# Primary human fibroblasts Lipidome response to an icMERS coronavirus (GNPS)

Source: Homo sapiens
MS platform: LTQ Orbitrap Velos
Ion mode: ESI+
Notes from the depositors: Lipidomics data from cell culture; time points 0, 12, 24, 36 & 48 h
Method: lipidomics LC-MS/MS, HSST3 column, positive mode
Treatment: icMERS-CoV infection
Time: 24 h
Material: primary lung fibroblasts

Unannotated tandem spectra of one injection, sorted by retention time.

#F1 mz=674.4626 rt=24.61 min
Big peaks [33-100%]	545.3412	601.4356	657.5186
Mid-size peaks [8-33%]	583.4273	600.6009	639.4771	656.8083
Small peaks [0-8%]	184.0163	527.4431	602.3304	655.9161	658.3739	665.4959	666.1792

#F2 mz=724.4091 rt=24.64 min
Big peaks [33-100%]	675.5570	690.5734	705.6688	706.6456	707.6577
Mid-size peaks [8-33%]	625.5881	637.5754	638.5328	647.6799	648.5941	661.5265	665.8408	666.7123	679.5006	689.5892	691.4824	692.4568	716.0254

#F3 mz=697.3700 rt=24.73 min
Big peaks [33-100%]	581.2403
Mid-size peaks [8-33%]	102.1276	283.2630	393.0853	525.1776	637.3030	659.2888
Small peaks [0-8%]	103.1312	132.1374	133.0856	184.0730	189.0914	192.2348	338.2678	369.1835	376.2545	582.2431	639.3231

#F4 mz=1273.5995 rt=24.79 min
Big peaks [33-100%]	581.3367	637.4055
Mid-size peaks [8-33%]	525.2762
Small peaks [0-8%]	469.2487	638.3765

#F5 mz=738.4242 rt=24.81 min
Big peaks [33-100%]	283.3097	637.4724	664.6078	693.6503	720.3561	721.6021	729.8201
Mid-size peaks [8-33%]	636.7502	638.3231	640.6238	659.4343	681.2415	682.4907	685.5823	689.2220	702.4890	703.6865	706.7534

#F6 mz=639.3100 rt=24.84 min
Big peaks [33-100%]	583.2483
Mid-size peaks [8-33%]	526.1830	527.1854	582.2452	639.3108
Small peaks [0-8%]	337.0228	338.0269	339.0286	393.0858	394.0892	395.0913	470.1202	471.1231	525.1812

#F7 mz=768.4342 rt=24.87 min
Big peaks [33-100%]	627.6658	733.6603	750.6158	751.6207
Mid-size peaks [8-33%]	311.3013	467.4082	485.5047	637.3286	659.4985	673.9653	694.7487	708.6259	709.6527	715.9296	724.3068	736.5824	759.1833	760.3197

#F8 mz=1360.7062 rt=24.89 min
Big peaks [33-100%]	693.4137	783.8137	1028.7079	1231.3550	1233.7015	1242.8990	1316.7432	1339.5657	1343.1786
Mid-size peaks [8-33%]	491.4746	724.6057	813.9946	846.2457	969.9435	1004.8900	1146.4792	1255.2568	1261.9132

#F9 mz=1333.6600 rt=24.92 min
Big peaks [33-100%]	543.6550	1134.0791	1276.6984	1292.1090	1307.5662	1315.8978
Mid-size peaks [8-33%]	473.3356	609.6191	741.2052	809.7242	858.9707	1034.5037	1101.8324	1128.4561	1237.3383	1274.0875	1295.6096	1321.1180

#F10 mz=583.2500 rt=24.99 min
Big peaks [33-100%]	337.0236	338.0270	393.0862	394.0894	526.1833	527.1858	583.2488
Mid-size peaks [8-33%]	147.1168	148.1201	239.0466	339.0285	395.0915	469.1167	470.1208	471.1231	525.1802
Small peaks [0-8%]	240.0501	296.1128

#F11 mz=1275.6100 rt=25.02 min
Big peaks [33-100%]	581.3235	582.3489	637.4028	638.4336	639.4043
Mid-size peaks [8-33%]	525.4174	526.3599	583.3411
Small peaks [0-8%]	470.2575	527.2378

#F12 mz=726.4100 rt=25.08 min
Big peaks [33-100%]	637.4065	677.6704	692.6860	699.4255	708.6871	709.6844
Mid-size peaks [8-33%]	184.1153	295.2869	627.8049	628.6849	639.5361	666.6724	667.6909	676.6432	690.7811	691.6927	694.6467	707.4906

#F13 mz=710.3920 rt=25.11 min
Big peaks [33-100%]	693.5474
Mid-size peaks [8-33%]	283.2367	637.3530	692.7537	701.3264
Small peaks [0-8%]	675.5520	691.7273

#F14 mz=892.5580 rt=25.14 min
Big peaks [33-100%]	581.2409	637.3030
Mid-size peaks [8-33%]	256.2628	525.1771
Small peaks [0-8%]	337.0236	393.0846

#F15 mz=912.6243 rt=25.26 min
Big peaks [33-100%]	227.2025	895.6873
Mid-size peaks [8-33%]	309.3232
Small peaks [0-8%]	303.3281	431.3362	475.4247	487.4837	531.4573

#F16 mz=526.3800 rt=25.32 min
Big peaks [33-100%]	470.1763	507.4644	508.4580
Mid-size peaks [8-33%]	184.0356	469.1917
Small peaks [0-8%]	185.1060	186.0164	471.0397	506.4310	509.5361

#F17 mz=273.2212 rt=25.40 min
Big peaks [33-100%]	201.1742	255.2332
Mid-size peaks [8-33%]	135.1248	165.1332	199.1655	217.2205	245.2203
Small peaks [0-8%]	111.1280	123.1485	147.1618	149.1268	163.1232	175.1660	185.1269	189.2381	191.1881	203.1858	213.0986

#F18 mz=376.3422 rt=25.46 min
Big peaks [33-100%]	131.0434
Mid-size peaks [8-33%]	113.0371	358.3741
Small peaks [0-8%]	95.1173	97.0701	109.0482	123.1201	125.0656	127.1692	155.1945	163.1708	191.1636	253.2136	275.2674	293.2737	320.3382	341.2415	359.2141

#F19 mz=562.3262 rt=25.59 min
Big peaks [33-100%]	503.3278
Mid-size peaks [8-33%]	506.3994	544.5402	545.4481
Small peaks [0-8%]	149.0654	283.3087	341.4012	352.3383	353.3503	502.6852	504.3491	526.4442	543.5764	554.1505

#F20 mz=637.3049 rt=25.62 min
Big peaks [33-100%]	525.1790	581.2407
Mid-size peaks [8-33%]	393.0855	637.3030
Small peaks [0-8%]	337.0230	469.1165

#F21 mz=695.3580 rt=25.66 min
Big peaks [33-100%]	635.5317	677.5553	678.5444
Mid-size peaks [8-33%]	184.1180	309.3510	310.3570	311.3001	571.7275	594.6140	634.6652	636.5724	637.5491	639.4861	649.5754	662.6741	663.5581	676.4612	686.7631

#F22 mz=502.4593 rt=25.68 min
Big peaks [33-100%]	363.3724	390.3916
Mid-size peaks [8-33%]	389.3997
Small peaks [0-8%]	140.0599	251.2044	391.2419	485.5069

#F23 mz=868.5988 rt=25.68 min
Big peaks [33-100%]	171.1375	227.1999
Mid-size peaks [8-33%]	199.1687	309.2782
Small peaks [0-8%]	99.0440	111.0439

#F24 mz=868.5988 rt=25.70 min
Big peaks [33-100%]	227.1743	851.6174
Mid-size peaks [8-33%]	309.2844
Small peaks [0-8%]	199.1967	228.0306	303.2678	431.3568	475.3692	487.3958	531.5194	683.7841	849.9398	852.3367

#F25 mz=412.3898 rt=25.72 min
Big peaks [33-100%]	394.3731	395.3748	412.3855
Mid-size peaks [8-33%]	354.4308	376.3001	377.4149	393.4354
Small peaks [0-8%]	141.0580	239.1199	273.0020	286.2754	349.2337	352.3399	366.4349	368.3658	370.2842	380.4408	403.7697

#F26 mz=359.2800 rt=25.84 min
Big peaks [33-100%]	341.3358
Mid-size peaks [8-33%]	135.0068	189.1732	191.2441	205.2232	233.1670	247.1565	275.3203	299.3628	301.2769	303.3115	313.2488	342.3461	357.4198
Small peaks [0-8%]	271.2879	285.3291	324.3734	331.3987

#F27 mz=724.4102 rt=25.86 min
Big peaks [33-100%]	706.6093	707.6306
Mid-size peaks [8-33%]	621.4202	625.6714	663.4187	664.5605	665.5234	666.6053	675.4041	679.6594	687.3876	688.6665	689.6929	692.6490	705.5724	715.5087	716.2955
Small peaks [0-8%]	600.6289

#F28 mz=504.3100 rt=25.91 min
Big peaks [33-100%]	364.4163	390.4444	391.4364	443.3602	461.3618
Mid-size peaks [8-33%]	363.4003	392.4423	486.4277
Small peaks [0-8%]	140.1439	141.1583	365.4010	462.1092

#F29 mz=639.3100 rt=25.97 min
Big peaks [33-100%]	527.1849	583.2477
Mid-size peaks [8-33%]	394.0887	395.0909	526.1823	582.2446	639.3110
Small peaks [0-8%]	337.0229	338.0264	339.0280	369.1822	393.0854	470.1194	471.1227	525.1781

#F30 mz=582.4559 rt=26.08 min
Big peaks [33-100%]	526.2724	565.5073
Mid-size peaks [8-33%]	283.2652	525.3139	564.6581
Small peaks [0-8%]	524.5687	527.2082	539.2894	566.1569

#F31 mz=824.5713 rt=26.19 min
Big peaks [33-100%]	171.1373	227.1996
Mid-size peaks [8-33%]	199.1684
Small peaks [0-8%]	99.0438	111.0438	309.2777

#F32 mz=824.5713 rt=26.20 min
Big peaks [33-100%]	227.1700	807.6553
Mid-size peaks [8-33%]	171.0902	199.1827	806.5908
Small peaks [0-8%]	309.2897	431.2383	487.3825	526.4063	531.4817	639.7534	737.5319	765.6683

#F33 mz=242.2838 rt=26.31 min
Big peaks [33-100%]	85.0759	224.1571	225.1643
Mid-size peaks [8-33%]	156.0415	182.1462	200.1634	206.1538
Small peaks [0-8%]	113.1148	123.1516	154.1478	165.1882	166.1672	167.1686	179.1968	186.2140	198.1057	207.0922	214.2097

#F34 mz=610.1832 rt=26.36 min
Big peaks [33-100%]	355.0690
Mid-size peaks [8-33%]	149.0445	221.0837	239.0943	281.0506	285.0091	299.0612	371.2634	400.9839	415.0357
Small peaks [0-8%]	167.0550	225.0424	266.9981	344.9759	372.2656	418.9947	526.3604	592.4094

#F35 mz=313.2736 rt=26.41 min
Big peaks [33-100%]	239.2275	257.2555
Mid-size peaks [8-33%]	81.1161	83.0988	95.1003	97.1034	109.0884	123.1032	137.1161	151.1669	221.2155	267.2666	268.3007	284.2828	285.3134	295.3177
Small peaks [0-8%]	125.0892	165.1234

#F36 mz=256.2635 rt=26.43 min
Big peaks [33-100%]	256.2623
Mid-size peaks [8-33%]	238.1964	239.1931
Small peaks [0-8%]	134.9923	142.1286	154.1246	186.1479	192.1642	194.2281	196.2073	197.1121	200.1708	209.2239	210.0241	214.2360	220.1845	221.2636	228.0348

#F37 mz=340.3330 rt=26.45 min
Big peaks [33-100%]	267.3195	280.3435	298.3254	312.3851	322.3358
Mid-size peaks [8-33%]	266.3358	323.3517
Small peaks [0-8%]	123.0542	238.2566	256.3164	268.2079	276.3435	281.3021	293.2959	295.2883	302.3668	304.3434

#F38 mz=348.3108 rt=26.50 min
Big peaks [33-100%]	109.1010	117.0116	123.1164	124.1204	128.1071	133.0856	146.9106	151.0960	152.1000	166.0957	180.1380	184.1604	275.8198	276.1272	278.3178	285.9981	330.2769	335.6534

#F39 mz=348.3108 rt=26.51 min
Big peaks [33-100%]	151.0588	152.1150	330.2344	331.2243
Mid-size peaks [8-33%]	133.0487	222.2666	236.2946	286.3358	290.2339	312.3007	313.2163
Small peaks [0-8%]	89.1026	134.0744	166.1581	263.0880	272.2766	292.3157	302.7570

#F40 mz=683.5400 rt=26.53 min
Big peaks [33-100%]	369.1818	627.2825
Mid-size peaks [8-33%]	313.1198	353.1518	427.1889	543.1902	571.2196	582.2454	599.2515	638.3089	655.3146
Small peaks [0-8%]	181.0257	259.1073	283.1085	353.2634	371.2654	573.4177	651.5256

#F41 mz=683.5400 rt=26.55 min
Big peaks [33-100%]	429.1057	627.3488
Mid-size peaks [8-33%]	341.0590	355.1748	628.3636	638.4333	647.5726	665.5755	666.4467	683.5303
Small peaks [0-8%]	283.2347	369.1821	427.2775	445.1693	571.2797	625.5305	651.6158	655.4605

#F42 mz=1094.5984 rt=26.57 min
Big peaks [33-100%]	493.3466	625.4548	777.4869	909.7288
Mid-size peaks [8-33%]	341.3452
Small peaks [0-8%]	569.4380	609.5065	778.4318	869.5658	910.5403	1009.5793	1036.3115	1059.9293	1077.3495

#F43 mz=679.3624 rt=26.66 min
Big peaks [33-100%]	184.0648	661.5476	662.5867
Mid-size peaks [8-33%]	185.0244	309.2843	567.5541	619.5903	621.5289	623.4467	660.6800
Small peaks [0-8%]	505.4809	574.5513	603.4609	618.4811	633.4413	635.6130	643.7335	647.7041

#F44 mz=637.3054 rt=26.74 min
Big peaks [33-100%]	525.1787	581.2405
Mid-size peaks [8-33%]	393.0853	637.3029
Small peaks [0-8%]	337.0228	469.1158

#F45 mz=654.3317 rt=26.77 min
Big peaks [33-100%]	637.4496
Mid-size peaks [8-33%]	542.5801	636.8362
Small peaks [0-8%]	283.3208	310.3499	486.5449	501.4908	580.5908	581.5146	582.6798	596.4630	597.5536	598.3569	635.6695

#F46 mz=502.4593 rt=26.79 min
Big peaks [33-100%]	363.3481	390.3799
Mid-size peaks [8-33%]	389.3675	484.4602	485.3782
Small peaks [0-8%]	140.0876	251.1595	391.2830

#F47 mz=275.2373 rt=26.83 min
Big peaks [33-100%]	165.1244	257.2213
Mid-size peaks [8-33%]	123.0272	149.1385	151.0836	191.1362	193.1621	201.2306	219.2089	258.1192
Small peaks [0-8%]	109.1334	173.1094	175.1363	177.1839	179.1897	205.2393	215.1756	231.2286

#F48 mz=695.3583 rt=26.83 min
Big peaks [33-100%]	184.0730	506.3528	621.3922
Mid-size peaks [8-33%]	123.1167	211.0918	283.2631	309.2814	324.2180	325.2161	371.2148	372.2192	438.2147	457.1903	505.3410
Small peaks [0-8%]	131.0273	311.0496	543.0880	679.4052

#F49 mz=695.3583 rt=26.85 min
Big peaks [33-100%]	621.4658	635.6250	636.4876	637.5521	651.6522	677.5838	678.6016
Mid-size peaks [8-33%]	324.3420	325.3754	407.3500	506.3988	597.5525	608.5746	610.7834	619.6245	639.4094	649.7048	676.6275

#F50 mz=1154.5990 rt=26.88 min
Big peaks [33-100%]	582.4739	1043.1077	1067.6482	1069.7344	1073.8341	1105.1042	1105.9518	1137.0344	1137.8274
Mid-size peaks [8-33%]	254.1470	306.8338	347.3465	697.6281	857.7151	1064.9856	1084.1639	1096.8372	1122.6852

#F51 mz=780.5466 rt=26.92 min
Big peaks [33-100%]	227.1514	763.4971
Mid-size peaks [8-33%]	171.0786
Small peaks [0-8%]	199.1027	309.2528	431.3832	487.3514	531.5118	721.5815

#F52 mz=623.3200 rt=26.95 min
Big peaks [33-100%]	567.2528	623.3148
Mid-size peaks [8-33%]	566.2496
Small peaks [0-8%]	433.1523	434.1567	435.1589	565.2462

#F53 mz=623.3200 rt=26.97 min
Big peaks [33-100%]	566.3654	567.3643
Small peaks [0-8%]	563.5089	565.4559	605.5778

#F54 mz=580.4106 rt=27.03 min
Big peaks [33-100%]	496.3997
Mid-size peaks [8-33%]	524.4540	525.2661
Small peaks [0-8%]	376.3148	478.4035	497.2999	562.4849

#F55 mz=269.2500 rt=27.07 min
Big peaks [33-100%]	233.2902	251.2349
Small peaks [0-8%]	123.0420	157.1992	163.1897	171.1503	177.2224	185.1924	195.1388	199.2370	209.1942	213.2494	223.2761	237.2165	241.1741

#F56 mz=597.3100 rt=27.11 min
Big peaks [33-100%]	580.4816
Mid-size peaks [8-33%]	541.2872	579.4830
Small peaks [0-8%]	341.2286	465.3528	467.3159	479.3690	509.5550	511.7955	512.5204	523.4463	536.5217	537.3924	539.3852	553.4308	565.4958	578.7081	581.3672

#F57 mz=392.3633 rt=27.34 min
Big peaks [33-100%]	374.2962
Mid-size peaks [8-33%]	148.9923	279.2182	280.1378	308.2693	375.2390
Small peaks [0-8%]	113.1027	150.0033	167.0565	252.1453	262.0879	265.2452	266.2657	319.3090	334.3192	335.3322	360.3223	364.4235

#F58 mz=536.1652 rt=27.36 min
Big peaks [33-100%]	149.0444	281.0504	299.0609	415.0353
Mid-size peaks [8-33%]	167.0549	221.0836	223.0629	341.0167	344.9751	359.0275
Small peaks [0-8%]	147.0652	225.0421	239.0940	326.9645	355.0683

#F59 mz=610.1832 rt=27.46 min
Big peaks [33-100%]	355.0689
Mid-size peaks [8-33%]	149.0444	221.0836	239.0941	281.0505	285.0090	299.0611	400.9838	415.0354
Small peaks [0-8%]	167.0551	225.0418	266.9982	344.9757	373.0796	418.9944	489.0541

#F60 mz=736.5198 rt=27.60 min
Big peaks [33-100%]	171.1096	227.2057	719.5255
Small peaks [0-8%]	199.2280	431.3416	487.4016	551.7605	654.4978	676.5552	718.0604

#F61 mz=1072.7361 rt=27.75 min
Big peaks [33-100%]	227.1546	1055.8861
Mid-size peaks [8-33%]	255.2448	331.2758	337.3671	359.4109	987.5294	1055.1600
Small peaks [0-8%]	271.2298	283.3097	287.1781	469.5055	487.5668	595.4894	857.8356	873.7909	1011.9342	1014.7292

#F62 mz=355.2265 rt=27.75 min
Big peaks [33-100%]	326.3410	327.3447	355.2264
Mid-size peaks [8-33%]	285.0093
Small peaks [0-8%]	95.0855	109.1009	123.1167	299.1649	312.3250	313.2037

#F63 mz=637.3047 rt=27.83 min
Big peaks [33-100%]	525.1785	581.2404
Mid-size peaks [8-33%]	393.0854	637.3016
Small peaks [0-8%]	309.2780	337.0228	469.1159

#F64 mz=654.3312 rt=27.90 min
Big peaks [33-100%]	637.4576
Mid-size peaks [8-33%]	309.3284	596.5344	636.5526
Small peaks [0-8%]	310.3008	397.2226	542.5244	578.3093	580.5908	581.5448	582.7297	594.6523	598.4628	619.5861	622.4172	629.7363	638.5642	645.6830

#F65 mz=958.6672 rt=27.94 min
Big peaks [33-100%]	311.2653	941.7561
Mid-size peaks [8-33%]	941.1050
Small peaks [0-8%]	631.4799

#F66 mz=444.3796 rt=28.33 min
Big peaks [33-100%]	426.3745	427.3361
Mid-size peaks [8-33%]	318.3344	332.3137	345.3864	359.1824	384.3733	398.2882	399.3773	409.4310	412.4420	415.4336	416.4773	435.8946
Small peaks [0-8%]	342.3171	371.3592	386.3928	388.3977

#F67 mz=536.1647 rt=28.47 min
Big peaks [33-100%]	149.0444	281.0504	299.0610	415.0354
Mid-size peaks [8-33%]	167.0550	221.0835	223.0629	341.0171	344.9753	359.0277
Small peaks [0-8%]	104.1068	147.0653	225.0420	239.0941	326.9648	355.0684

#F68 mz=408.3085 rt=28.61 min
Big peaks [33-100%]	221.1508	249.1747	250.1694	266.1926	362.3456	390.3649	406.3301
Mid-size peaks [8-33%]	220.1595	222.1732	248.2144	363.2847	389.3889	391.4043
Small peaks [0-8%]	251.1148	267.1694	294.2447	334.4105	372.3579

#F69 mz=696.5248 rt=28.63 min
Big peaks [33-100%]	171.0910	227.1834
Mid-size peaks [8-33%]	679.5593
Small peaks [0-8%]	303.2791	309.3312	359.4145	546.5925	611.3519	636.5279	638.5379	641.4882	655.4187	678.5890

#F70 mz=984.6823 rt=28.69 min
Big peaks [33-100%]	227.1321	967.8285
Mid-size peaks [8-33%]	199.1012	966.8781
Small peaks [0-8%]	255.2166	271.2310	331.2871	337.3122	359.3581	449.7990	459.4052	487.5039	503.4156	531.3055	547.4148	741.5936	949.7886	952.7764

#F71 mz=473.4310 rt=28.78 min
Big peaks [33-100%]	417.2867	455.4461	456.3682	473.4244
Mid-size peaks [8-33%]	347.0732	415.4513	437.4502
Small peaks [0-8%]	221.2281	287.3025	329.2744	361.4247	373.3466	399.3042	413.4158	418.3412	428.2302	441.4147	445.3033

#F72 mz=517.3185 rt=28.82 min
Big peaks [33-100%]	311.3443	499.5423
Mid-size peaks [8-33%]	377.2961	391.2303	429.3083	443.2447	457.4499	458.8007	459.4670	461.3701	471.4307	473.4894	476.4040	481.3624	485.4763	498.5500	500.4763	509.0341

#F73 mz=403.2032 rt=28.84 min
Big peaks [33-100%]	347.1339
Mid-size peaks [8-33%]	385.3240
Small peaks [0-8%]	291.1461	329.2226	347.9455	368.3462	384.4263	386.3510

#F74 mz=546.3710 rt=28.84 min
Big peaks [33-100%]	104.1068	487.2780
Mid-size peaks [8-33%]	133.0858	146.9812	291.2304	403.2018
Small peaks [0-8%]	103.0388	109.1013	121.0646	124.0753	165.0913	171.1384	177.1114	247.2053	278.0780	281.2469	341.3051	528.4968
